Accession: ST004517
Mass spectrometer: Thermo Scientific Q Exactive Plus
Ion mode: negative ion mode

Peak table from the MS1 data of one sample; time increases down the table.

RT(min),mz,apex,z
0.91,195.0333,1.4e5,-
0.91,307.1512,1.1e5,-
0.92,130.0509,9.6e5,-
0.92,336.0937,6.5e5,-
0.92,179.0020,5.5e5,-
0.92,356.0991,5.2e5,-
0.92,122.0247,5.1e5,-
0.92,186.0772,4.4e5,-
0.92,138.0197,4.0e5,-
0.92,185.0092,3.3e5,-
0.92,241.0830,2.4e5,-
0.92,94.0297,2.2e5,-
0.92,202.1084,2.2e5,-
0.92,240.0878,2.2e5,-
0.92,203.0566,2.0e5,-
0.92,239.0675,1.9e5,-
0.92,229.0719,1.5e5,-
0.92,201.0407,1.4e5,-
0.92,286.0933,1.4e5,-
0.92,232.0285,1.2e5,-
0.92,270.0618,1.1e5,-
0.93,188.0929,9.4e5,-
0.93,144.0666,4.6e5,-
0.93,295.0670,3.8e5,-
0.93,262.0391,3.0e5,-
0.93,242.0671,2.6e5,-
0.93,256.0826,2.2e5,-
0.93,297.0828,1.9e5,-
0.93,500.1618,1.7e5,-
0.93,284.0769,1.7e5,-
0.93,157.0505,1.3e5,-
0.93,156.0303,1.1e5,-
0.93,297.1093,9.7e4,-
0.93,494.1778,9.6e4,-
0.95,173.0456,1.8e5,-
0.95,325.1046,1.7e5,-
0.95,228.0879,1.5e5,-
0.95,199.0613,1.3e5,-
0.95,359.1094,1.3e5,-
0.95,213.0405,1.2e5,-
0.95,273.0018,1.2e5,-
0.95,288.9967,1.1e5,-
0.95,273.0617,1.0e5,-
0.95,288.0548,1.0e5,-
0.96,173.0819,2.6e5,-
0.96,187.0613,2.6e5,-
0.96,261.0075,2.6e5,-
0.96,244.1303,1.7e5,-
0.96,258.1459,9.5e4,-
0.97,212.0565,5.9e5,-
0.97,273.9475,1.4e5,-
0.97,319.0602,1.1e5,-
0.97,389.1563,8.9e4,-
0.99,169.0143,4.5e5,-
0.99,225.0881,2.2e5,-
0.99,269.1143,1.3e5,-
0.99,227.1401,1.1e5,-
0.99,140.0717,1.0e5,-
0.99,179.0385,9.2e4,-
1.00,253.1195,4.6e5,1
1.00,218.0128,2.6e5,-
1.00,326.1245,1.4e5,-
1.00,207.0874,8.9e4,-
1.01,116.9286,2.4e5,-
1.01,160.0074,1.1e5,-
1.02,218.1034,2.0e5,-
1.04,165.0749,1.6e5,-
1.06,158.9785,2.7e5,1
1.08,284.0821,9.2e4,-
1.08,445.1310,9.1e4,-
1.12,190.9285,2.1e5,-
1.16,207.9312,2.2e5,-
1.16,146.9386,1.3e5,-
1.17,198.9364,3.5e5,1
1.20,235.9261,2.2e5,-
1.24,289.0176,1.7e5,-
1.24,232.9391,1.4e5,-
1.24,304.9916,1.4e5,-
1.24,273.9477,9.2e4,-
1.26,364.0733,7.2e5,-
1.27,289.0678,9.7e5,1
1.27,275.0886,9.6e5,-
1.27,139.0513,9.6e5,-
1.27,143.0462,9.4e5,-
1.27,307.0432,9.2e5,-
1.27,158.0458,8.4e5,-
1.27,159.0298,8.2e5,-
1.27,237.0616,8.0e5,-
1.27,442.1215,7.9e5,-
1.27,187.0724,7.8e5,-
1.27,418.1466,7.7e5,-
1.27,279.0180,7.7e5,-
1.27,347.1096,7.5e5,-
1.27,169.0176,7.4e5,-
1.27,185.0456,7.3e5,-
1.27,225.0627,7.2e5,-
1.27,234.0619,7.1e5,-
1.27,189.0405,7.0e5,-
1.27,238.0720,7.0e5,-
1.27,333.1304,6.9e5,-
